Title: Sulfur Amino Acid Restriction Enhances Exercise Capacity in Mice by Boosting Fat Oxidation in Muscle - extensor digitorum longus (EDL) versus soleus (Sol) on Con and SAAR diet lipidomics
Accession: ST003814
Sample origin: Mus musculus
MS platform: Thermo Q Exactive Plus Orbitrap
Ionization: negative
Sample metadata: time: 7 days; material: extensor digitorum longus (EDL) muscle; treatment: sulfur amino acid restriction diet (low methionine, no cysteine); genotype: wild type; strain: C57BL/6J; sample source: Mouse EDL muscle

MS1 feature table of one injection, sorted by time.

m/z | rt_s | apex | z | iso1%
369.204 | 599 | 1.7e5 | - | -
527.431 | 599 | 1.4e5 | - | -
786.639 | 599 | 1.4e5 | - | -
302.386 | 601 | 3.3e5 | - | -
707.427 | 601 | 2.8e5 | 1 | 58
793.628 | 601 | 2.7e5 | 1 | 57
547.226 | 601 | 1.8e5 | - | -
679.633 | 601 | 1.8e5 | - | -
868.535 | 601 | 1.7e5 | - | -
557.457 | 601 | 1.3e5 | - | -
427.166 | 601 | 1.2e5 | - | -
397.205 | 602 | 6.1e5 | 1 | 23
439.251 | 602 | 4.1e5 | 1 | 28
763.285 | 602 | 1.9e5 | 1 | 54
239.121 | 602 | 1.7e5 | - | -
365.306 | 602 | 1.5e5 | - | -
683.595 | 603 | 5.2e5 | 1 | 43
659.550 | 603 | 3.9e5 | 1 | 59
686.569 | 603 | 3.2e5 | 1 | 47
857.593 | 603 | 3.0e5 | - | -
760.308 | 603 | 2.9e5 | - | -
507.442 | 603 | 2.7e5 | - | -
497.421 | 603 | 2.6e5 | - | -
775.620 | 603 | 2.5e5 | 1 | 56
335.220 | 603 | 2.3e5 | - | -
379.229 | 603 | 1.8e5 | - | -
543.442 | 603 | 1.7e5 | - | -
811.587 | 603 | 1.6e5 | 1 | 80
805.610 | 603 | 1.6e5 | - | -
577.424 | 603 | 1.5e5 | - | -
484.083 | 603 | 1.4e5 | - | -
207.139 | 603 | 1.3e5 | - | -
579.463 | 603 | 1.2e5 | - | -
699.599 | 605 | 9.2e5 | 1 | 49
841.627 | 605 | 8.9e5 | 1 | 53
813.597 | 605 | 8.5e5 | 1 | 44
965.759 | 605 | 5.4e5 | 1 | 58
425.400 | 605 | 4.7e5 | 1 | 32
806.607 | 605 | 4.2e5 | 1 | 47
953.829 | 605 | 4.1e5 | 1 | 61
367.321 | 605 | 3.5e5 | 1 | 27
404.296 | 605 | 3.4e5 | - | -
495.442 | 605 | 3.0e5 | 1 | 46
555.442 | 605 | 2.8e5 | 1 | 43
525.452 | 605 | 2.7e5 | 1 | 47
789.636 | 605 | 2.6e5 | 1 | 58
829.631 | 605 | 2.1e5 | 1 | 47
803.617 | 605 | 1.7e5 | - | -
577.484 | 605 | 1.4e5 | - | -
795.587 | 605 | 1.4e5 | - | -
817.630 | 605 | 1.3e5 | - | -
735.950 | 605 | 1.3e5 | - | -
637.505 | 605 | 1.2e5 | - | -
301.380 | 606 | 6.1e5 | - | -
941.829 | 606 | 6.0e5 | 1 | 76
779.588 | 606 | 5.6e5 | 1 | 62
831.555 | 606 | 3.9e5 | 1 | 68
537.452 | 606 | 3.1e5 | 1 | 34
997.764 | 606 | 2.7e5 | 1 | 46
425.218 | 606 | 2.3e5 | - | -
521.457 | 606 | 2.3e5 | - | -
831.490 | 606 | 2.1e5 | 1 | 57
760.273 | 606 | 1.6e5 | - | -
848.443 | 606 | 1.4e5 | - | -
217.003 | 606 | 1.2e5 | - | -
291.233 | 608 | 3.8e5 | - | -
845.469 | 608 | 1.2e5 | - | -
479.228 | 608 | 1.2e5 | - | -
441.322 | 608 | 1.2e5 | - | -
558.438 | 608 | 1.1e5 | - | -
831.644 | 608 | 1.1e5 | - | -
499.364 | 609 | 8.9e5 | 1 | 31
785.448 | 609 | 2.2e5 | 1 | 42
405.300 | 609 | 2.0e5 | - | -
282.244 | 609 | 2.0e5 | - | -
858.596 | 609 | 1.5e5 | - | -
281.248 | 610 | 1.1e6 | 1 | 20
904.555 | 610 | 4.0e5 | - | -
242.176 | 610 | 3.5e5 | - | -
641.427 | 610 | 1.7e5 | 1 | 61
441.395 | 610 | 1.6e5 | - | -
377.306 | 610 | 1.3e5 | - | -
421.369 | 612 | 6.8e5 | 1 | 32
846.550 | 612 | 2.9e5 | 1 | 46
505.426 | 612 | 1.7e5 | - | -
957.590 | 613 | 1.5e5 | - | -
396.356 | 613 | 1.2e5 | - | -
894.550 | 615 | 2.2e5 | 1 | 54
241.339 | 615 | 2.0e5 | - | -
711.448 | 615 | 1.3e5 | - | -
688.268 | 615 | 1.3e5 | - | -
505.388 | 616 | 2.4e5 | 1 | 34
854.519 | 617 | 8.5e5 | - | -
386.328 | 617 | 8.0e5 | 1 | 25
323.221 | 617 | 6.9e5 | 1 | 20
459.361 | 617 | 4.3e5 | 1 | 29
956.586 | 617 | 2.7e5 | - | -
822.551 | 617 | 2.6e5 | 1 | 58
486.380 | 617 | 1.8e5 | - | -
335.179 | 617 | 1.5e5 | - | -
